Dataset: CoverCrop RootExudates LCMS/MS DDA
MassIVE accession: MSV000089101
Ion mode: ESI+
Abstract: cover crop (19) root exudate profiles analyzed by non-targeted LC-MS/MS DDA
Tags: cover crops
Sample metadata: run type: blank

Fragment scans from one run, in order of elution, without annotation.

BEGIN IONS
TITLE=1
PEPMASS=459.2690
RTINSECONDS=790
179.0583 77
202.1401 46
253.1396 39
273.0962 63
329.1555 253
330.1586 79
385.2211 999
386.2223 281
419.3525 41
441.3178 51
END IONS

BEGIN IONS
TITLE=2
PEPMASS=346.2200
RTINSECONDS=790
173.0982 599
190.1557 714
206.0762 599
212.2056 999
274.1612 656
304.2105 571
305.1255 599
317.2026 913
329.1566 599
332.2198 714
END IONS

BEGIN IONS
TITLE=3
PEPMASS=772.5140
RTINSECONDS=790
173.1216 26
348.1606 27
349.2407 41
386.3899 46
476.1885 37
581.2939 42
593.4786 43
691.4865 33
714.4924 32
772.5207 999
END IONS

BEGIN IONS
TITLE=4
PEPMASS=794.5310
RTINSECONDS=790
347.1571 45
389.2828 37
453.1018 37
474.2355 37
483.2225 46
509.2235 37
522.1740 39
651.4730 41
695.4940 43
794.5369 999
END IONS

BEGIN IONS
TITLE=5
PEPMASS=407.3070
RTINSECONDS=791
85.1024 451
89.0551 999
97.1084 657
105.0737 383
109.1070 588
133.0880 438
139.0614 383
143.0771 670
222.1252 712
286.2675 479
END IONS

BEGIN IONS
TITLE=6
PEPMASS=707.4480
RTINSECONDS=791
137.1036 189
357.0660 162
405.0543 229
549.3233 168
550.4460 168
624.9774 222
648.4786 175
661.3909 243
690.3547 175
707.4490 999
END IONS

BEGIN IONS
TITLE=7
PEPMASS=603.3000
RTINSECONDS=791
237.1305 789
255.1611 736
277.1031 631
294.2432 657
372.2479 631
468.2855 657
535.3778 868
563.2491 999
586.1601 657
597.1441 631
END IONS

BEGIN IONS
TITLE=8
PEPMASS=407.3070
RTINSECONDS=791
89.0631 370
103.0227 250
107.0886 276
119.0877 999
134.1085 336
147.1186 224
149.1383 224
165.1687 491
259.2115 241
361.3272 448
END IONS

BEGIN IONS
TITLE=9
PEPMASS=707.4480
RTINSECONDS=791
108.0598 110
233.1822 151
373.1167 88
467.3116 88
491.2838 99
578.6348 567
602.5394 92
608.3732 103
615.4094 88
707.4455 999
END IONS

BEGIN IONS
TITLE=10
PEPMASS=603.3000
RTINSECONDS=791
103.0374 434
153.1411 543
314.1352 456
354.2269 456
442.2399 586
442.3788 651
483.3730 825
516.2229 521
540.9974 521
572.3818 999
END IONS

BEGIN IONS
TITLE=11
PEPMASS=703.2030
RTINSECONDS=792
223.0652 390
267.0048 247
281.0526 531
341.0329 240
355.0758 999
356.0740 738
357.0710 644
371.1003 449
429.0972 220
430.0984 559
END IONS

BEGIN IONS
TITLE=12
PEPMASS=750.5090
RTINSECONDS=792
101.0598 59
164.9312 40
175.1279 39
368.8313 43
519.2894 33
580.2023 28
587.5402 29
709.4013 35
736.8654 35
750.5032 999
END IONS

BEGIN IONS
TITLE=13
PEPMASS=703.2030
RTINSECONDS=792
281.0528 353
342.0205 302
355.0696 999
356.0722 725
371.1020 595
372.1056 621
373.1016 282
429.0829 239
430.0928 658
431.0912 348
END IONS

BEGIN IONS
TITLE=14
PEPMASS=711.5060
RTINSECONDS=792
186.1244 605
197.1170 658
276.2001 999
404.2605 605
426.3246 578
439.3468 710
447.2895 973
567.3900 631
611.4206 684
698.2908 631
END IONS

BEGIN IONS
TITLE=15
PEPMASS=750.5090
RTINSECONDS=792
108.0577 30
201.1256 50
233.1781 93
368.8177 35
421.2102 49
466.2496 36
502.2818 36
703.6038 58
716.9352 30
750.5012 999
END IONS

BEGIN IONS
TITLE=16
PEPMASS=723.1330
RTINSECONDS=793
101.0599 420
117.0885 420
159.1081 999
175.1356 460
338.3412 500
524.3935 480
536.3329 480
581.2908 560
584.2650 460
705.6628 520
END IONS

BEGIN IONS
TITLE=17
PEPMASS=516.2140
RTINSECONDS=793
119.0969 478
148.9254 681
148.9346 774
239.1670 391
246.9292 999
247.9371 478
435.2807 825
454.2496 347
475.2498 478
498.2252 347
END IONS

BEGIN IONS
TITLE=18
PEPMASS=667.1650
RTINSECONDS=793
207.0329 94
208.0296 96
327.2641 91
341.0146 999
342.0190 325
355.0856 108
356.0765 101
429.0713 96
429.0843 105
458.2805 206
END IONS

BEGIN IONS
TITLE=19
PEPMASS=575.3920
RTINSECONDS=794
192.9528 61
223.8801 57
275.0428 47
282.6891 88
397.1835 47
441.3625 76
513.3352 118
516.2466 51
535.1156 45
575.3959 999
END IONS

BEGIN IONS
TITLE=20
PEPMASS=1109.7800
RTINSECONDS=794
343.2236 76
480.1425 63
496.2655 68
574.2703 55
644.1370 63
647.5506 214
795.5555 78
849.1108 86
885.5240 63
1109.7708 999
END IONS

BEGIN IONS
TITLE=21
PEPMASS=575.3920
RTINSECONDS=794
81.0711 342
149.1333 380
226.2424 304
325.2340 493
360.1618 304
473.1460 291
478.1788 999
533.3974 316
535.0718 544
535.3649 531
END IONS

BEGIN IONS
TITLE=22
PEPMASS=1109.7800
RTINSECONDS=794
585.1306 999
638.3777 620
963.6712 723
1075.2161 655
END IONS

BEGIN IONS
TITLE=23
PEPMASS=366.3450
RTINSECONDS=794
88.0746 24
133.1086 14
165.9806 24
256.1878 18
280.1883 16
284.2961 999
285.2995 143
306.1398 19
324.9947 49
325.9938 56
END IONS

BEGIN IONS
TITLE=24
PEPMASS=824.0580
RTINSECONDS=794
281.1930 91
333.1909 75
445.3317 38
561.4650 38
695.0435 47
739.6809 69
779.3999 107
784.6286 55
802.1985 39
824.0585 999
END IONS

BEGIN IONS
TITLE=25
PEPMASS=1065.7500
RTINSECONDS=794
553.7625 118
647.4842 82
797.1199 123
979.7570 114
1024.9491 100
1025.8737 91
1025.9180 277
1065.7635 999
END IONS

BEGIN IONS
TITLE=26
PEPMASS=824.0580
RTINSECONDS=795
101.0686 161
101.0959 56
208.1418 56
309.1759 71
412.4781 300
419.2557 56
423.2516 68
537.3549 105
627.8016 130
824.0505 999
END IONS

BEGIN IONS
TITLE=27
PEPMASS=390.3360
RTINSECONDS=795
133.1024 153
149.0254 298
163.0592 149
163.0683 347
308.2861 564
308.2970 999
308.3060 420
309.3000 254
330.3257 142
390.3363 125
END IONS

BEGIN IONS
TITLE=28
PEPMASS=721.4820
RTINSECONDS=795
284.1347 55
363.1514 48
374.0916 70
443.3019 68
464.3071 61
481.2340 79
505.3004 173
505.4615 59
520.2800 81
721.4870 999
END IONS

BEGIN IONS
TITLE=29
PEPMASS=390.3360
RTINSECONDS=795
95.0917 144
112.0745 63
167.0368 81
191.0877 101
219.1140 71
308.2964 999
309.2934 253
309.3114 76
341.3033 81
372.3403 71
END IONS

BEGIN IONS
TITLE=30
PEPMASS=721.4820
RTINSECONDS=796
101.0605 39
268.0971 47
303.0608 45
352.2243 96
505.3510 76
677.4554 42
683.0311 76
685.5699 55
687.3301 52
721.4861 999
END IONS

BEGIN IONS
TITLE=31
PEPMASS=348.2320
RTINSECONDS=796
95.0862 593
177.0627 289
191.1071 275
217.0473 565
222.1430 912
241.1875 362
287.2048 289
306.1494 999
330.3066 289
348.2271 796
END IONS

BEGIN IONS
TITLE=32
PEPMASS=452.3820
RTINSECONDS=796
89.0621 103
110.0621 111
111.0415 103
111.0508 255
128.0722 545
133.0991 76
177.1124 74
182.1575 231
210.1498 999
419.8620 89
END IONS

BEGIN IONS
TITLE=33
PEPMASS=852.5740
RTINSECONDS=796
233.1741 83
284.2686 60
355.0740 138
371.1061 99
372.1009 64
550.3167 64
576.8989 101
613.4623 80
823.5482 87
852.5619 999
END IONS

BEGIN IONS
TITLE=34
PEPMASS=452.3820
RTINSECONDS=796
100.0745 338
111.0462 242
128.0704 786
128.0766 223
133.0872 172
182.1576 684
210.1506 999
211.1488 120
211.1607 131
220.1805 117
END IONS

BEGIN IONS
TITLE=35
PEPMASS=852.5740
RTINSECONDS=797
262.2037 71
297.0729 35
431.0774 35
445.1466 37
506.5518 47
511.4148 44
607.3011 41
812.4650 38
824.5582 34
852.5656 999
END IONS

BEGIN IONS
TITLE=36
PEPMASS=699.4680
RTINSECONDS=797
218.2075 749
227.1310 454
257.1127 840
376.0801 636
378.1036 500
399.2598 500
432.2715 500
573.5276 545
613.5040 567
691.8810 999
END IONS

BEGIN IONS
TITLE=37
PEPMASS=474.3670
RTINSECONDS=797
137.1320 500
193.2010 710
232.1354 999
241.0066 604
257.0732 762
282.2641 604
285.2198 631
302.1871 578
375.2860 525
433.3382 631
END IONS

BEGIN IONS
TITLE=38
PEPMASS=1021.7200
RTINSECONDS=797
217.0824 241
329.1690 209
574.9127 209
626.9030 263
712.8732 329
716.1355 340
779.4342 219
898.1691 999
979.9954 230
1003.4156 252
END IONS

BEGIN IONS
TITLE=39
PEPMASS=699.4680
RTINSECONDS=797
125.0943 22
149.0647 60
369.2557 28
603.1613 26
627.7681 34
636.5546 63
642.4716 33
658.3519 60
664.5805 23
699.4741 999
END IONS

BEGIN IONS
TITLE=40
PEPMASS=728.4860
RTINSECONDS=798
289.1972 6
351.2791 6
385.1105 6
405.2755 6
643.5942 10
728.4966 999
END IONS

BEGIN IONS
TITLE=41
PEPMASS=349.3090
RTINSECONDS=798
97.0986 428
111.0261 553
111.1139 535
111.1215 999
123.1136 482
183.0885 553
195.0969 571
238.1675 553
250.1582 482
335.2716 785
END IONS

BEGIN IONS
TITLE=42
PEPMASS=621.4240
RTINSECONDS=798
193.1317 912
247.0929 522
291.0777 738
298.1318 760
298.2715 565
496.3268 782
561.3993 782
562.6130 999
566.9698 478
595.2719 565
END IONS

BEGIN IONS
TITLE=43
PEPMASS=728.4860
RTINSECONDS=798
581.6539 802
687.9765 999
END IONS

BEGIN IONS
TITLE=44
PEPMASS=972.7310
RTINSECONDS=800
227.2006 239
227.2099 131
228.2100 37
403.3063 19
441.3024 33
623.4435 21
667.4770 21
717.9520 20
930.5562 31
972.7213 999
END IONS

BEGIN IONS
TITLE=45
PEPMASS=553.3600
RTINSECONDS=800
93.0755 583
133.0876 375
202.1224 395
217.0856 375
313.1880 458
313.2172 437
375.2484 999
379.1002 500
382.2898 416
513.4157 416
END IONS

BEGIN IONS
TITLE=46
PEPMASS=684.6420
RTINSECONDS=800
279.2150 88
282.2844 269
283.2888 123
294.2183 99
485.4625 120
648.4916 99
648.6301 148
666.6343 999
666.6550 605
667.6567 779
END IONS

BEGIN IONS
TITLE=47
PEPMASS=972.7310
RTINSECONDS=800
227.2032 90
227.2111 210
228.2017 16
271.2449 25
359.2781 16
700.5636 17
729.5037 21
855.1229 19
964.4581 23
972.7244 999
END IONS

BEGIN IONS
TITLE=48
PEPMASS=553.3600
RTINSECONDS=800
100.1171 599
175.1122 472
177.1142 490
183.0834 762
210.2007 490
225.2382 781
247.0462 563
251.1894 418
475.3002 436
513.3416 999
END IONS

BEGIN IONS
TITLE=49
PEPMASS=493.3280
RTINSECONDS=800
127.1178 137
228.0723 79
303.0876 65
327.2437 545
327.2590 999
328.2457 143
328.2581 339
349.2388 190
361.1924 69
493.3321 121
END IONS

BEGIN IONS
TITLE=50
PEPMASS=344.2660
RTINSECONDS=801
151.1112 303
160.1188 382
165.1260 280
178.1142 280
186.0979 280
216.1441 269
260.1628 280
273.2137 999
301.1869 280
316.2064 370
END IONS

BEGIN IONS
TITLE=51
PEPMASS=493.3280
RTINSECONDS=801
57.0729 66
163.1440 20
168.0798 20
275.2359 23
327.2551 999
328.2513 101
328.2686 92
328.2874 22
349.2371 186
387.3989 30
END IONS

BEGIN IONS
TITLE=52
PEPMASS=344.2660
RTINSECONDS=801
83.0489 379
113.0966 439
244.1068 296
244.1701 261
256.1299 332
272.1431 332
273.2073 999
274.2100 533
279.7820 273
285.2577 261
END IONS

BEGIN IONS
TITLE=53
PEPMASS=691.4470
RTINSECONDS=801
219.1588 96
271.1749 149
357.2509 92
500.2855 103
518.9412 341
535.4595 100
539.2578 103
595.3196 84
644.3895 107
691.4491 999
END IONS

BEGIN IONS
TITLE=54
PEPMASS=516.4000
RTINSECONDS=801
125.0214 765
177.0141 680
191.1820 510
241.1879 574
259.2108 829
313.2100 680
388.1118 553
418.9957 638
471.4793 659
476.3871 999
END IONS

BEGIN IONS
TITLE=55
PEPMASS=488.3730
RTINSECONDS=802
100.1190 58
127.1091 61
149.1383 49
252.1852 177
327.2531 999
328.2669 42
329.2610 37
433.2185 39
443.4216 55
488.3783 375
END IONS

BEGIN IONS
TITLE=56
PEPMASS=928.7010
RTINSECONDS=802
227.2022 299
228.2138 13
359.2808 19
508.3971 9
632.4761 8
728.1216 12
759.1882 8
847.2841 7
913.0253 8
928.6973 999
END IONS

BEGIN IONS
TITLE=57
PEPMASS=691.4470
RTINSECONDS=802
101.0652 999
142.0850 541
221.0746 458
251.1226 666
301.2469 458
329.1789 562
437.4231 687
438.3431 541
491.3532 500
508.8536 874
END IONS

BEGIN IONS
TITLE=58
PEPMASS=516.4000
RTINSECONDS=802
127.0689 354
142.1746 266
193.0925 278
210.9920 303
260.2442 266
327.2545 999
475.3797 266
475.4021 303
498.3964 266
500.2263 493
END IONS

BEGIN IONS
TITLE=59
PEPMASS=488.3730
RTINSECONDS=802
99.1194 67
127.1139 153
211.1358 79
221.1192 69
327.2517 840
328.2579 62
445.2195 59
448.3293 101
461.2723 57
488.3680 999
END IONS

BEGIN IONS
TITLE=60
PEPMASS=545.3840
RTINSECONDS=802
261.2353 999
291.2728 720
328.2682 353
345.2249 353
418.3358 323
421.3397 514
426.3106 543
446.2811 603
494.3083 485
499.2831 485
END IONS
